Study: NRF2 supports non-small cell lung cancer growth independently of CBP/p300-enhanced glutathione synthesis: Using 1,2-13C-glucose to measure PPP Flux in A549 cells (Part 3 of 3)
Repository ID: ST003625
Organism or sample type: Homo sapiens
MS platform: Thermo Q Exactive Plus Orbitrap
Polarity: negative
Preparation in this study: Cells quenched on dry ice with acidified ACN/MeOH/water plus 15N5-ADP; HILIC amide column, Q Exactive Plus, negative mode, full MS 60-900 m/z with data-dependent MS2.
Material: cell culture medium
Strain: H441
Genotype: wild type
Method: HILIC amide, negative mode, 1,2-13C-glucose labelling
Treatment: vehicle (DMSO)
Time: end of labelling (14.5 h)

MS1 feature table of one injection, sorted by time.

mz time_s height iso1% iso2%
161.913 304 8.7e4 - -
145.086 304 8.4e4 - -
505.087 304 7.4e4 - -
392.908 304 8.6e4 - -
283.046 305 8.3e4 - -
127.075 305 7.9e4 - -
394.057 305 7.5e4 - -
125.899 305 2.8e5 - -
125.042 306 3.5e5 - -
314.930 306 3.1e5 - -
233.924 306 1.4e5 - -
125.899 307 3.2e5 - -
383.568 307 1.7e5 - -
248.987 307 1.1e5 - -
137.026 307 7.6e4 - -
116.929 307 1.7e5 - -
295.920 307 1.3e5 - -
117.927 307 1.1e6 - -
311.169 307 1.7e5 - -
283.046 308 8.7e4 - -
112.954 308 4.1e5 - -
310.902 308 2.4e5 - -
210.931 308 5.2e5 - -
169.123 308 7.9e4 - -
248.960 308 1.0e5 - -
60.019 309 2.1e5 - -
274.881 309 1.2e5 - -
248.963 309 8.9e4 - -
511.425 309 2.0e5 - -
155.064 309 7.8e4 - -
142.016 309 3.0e5 - -
62.984 309 1.2e5 - -
72.992 310 1.6e5 - -
388.813 310 1.2e5 - -
268.130 310 7.5e4 - -
383.066 310 4.0e5 - -
60.001 310 1.7e5 - -
511.759 310 1.5e5 - -
382.820 310 8.8e4 - -
248.846 310 8.4e4 - -
137.026 310 7.6e4 - -
222.968 311 8.4e4 - -
115.039 312 5.0e5 - -
309.171 312 7.9e4 - -
165.021 312 7.4e4 - -
208.934 312 1.1e6 - -
136.990 312 4.2e5 - -
248.987 313 1.0e5 - -
249.101 313 9.3e4 - -
120.021 313 2.3e5 - -
116.968 313 8.0e4 - -
125.899 313 2.8e5 - -
78.958 314 3.5e5 - -
511.091 314 1.9e5 - -
217.011 314 1.6e5 - -
137.026 314 8.5e4 - -
303.013 315 1.5e5 - -
95.980 315 7.4e4 - -
250.981 315 2.5e5 - -
60.019 315 2.4e5 - -
173.003 315 2.0e5 - -
61.019 315 1.8e5 - -
248.960 315 9.8e4 - -
336.899 315 8.1e4 - -
154.940 315 8.2e4 - -
381.882 316 7.8e4 - -
95.951 316 4.6e5 - -
305.010 316 7.5e4 - -
313.931 317 1.2e6 - -
383.317 317 2.6e5 - -
237.951 317 2.0e5 - -
249.100 317 7.7e4 - -
248.963 317 9.3e4 - -
155.063 317 8.4e4 - -
137.026 318 9.4e4 - -
154.939 318 9.0e4 - -
391.908 319 2.3e5 - -
224.877 319 1.2e5 - -
120.021 319 1.9e5 - -
60.001 319 1.6e5 - -
112.954 319 4.4e5 - -
125.899 319 3.1e5 - -
155.005 319 2.2e5 - -
250.361 320 7.9e4 - -
137.939 320 3.0e5 - -
279.000 320 1.1e5 - -
136.990 320 4.5e5 - -
248.987 320 1.0e5 - -
171.957 321 8.2e4 - -
325.184 321 1.2e5 - -
60.014 321 1.0e5 - -
355.978 321 2.3e5 - -
120.021 322 2.3e5 - -
252.978 322 1.1e5 - -
220.971 322 1.9e5 - -
325.967 322 1.0e5 - -
94.979 323 1.1e6 - -
114.935 323 1.1e6 - -
278.000 323 9.1e5 - -
248.960 323 8.4e4 - -
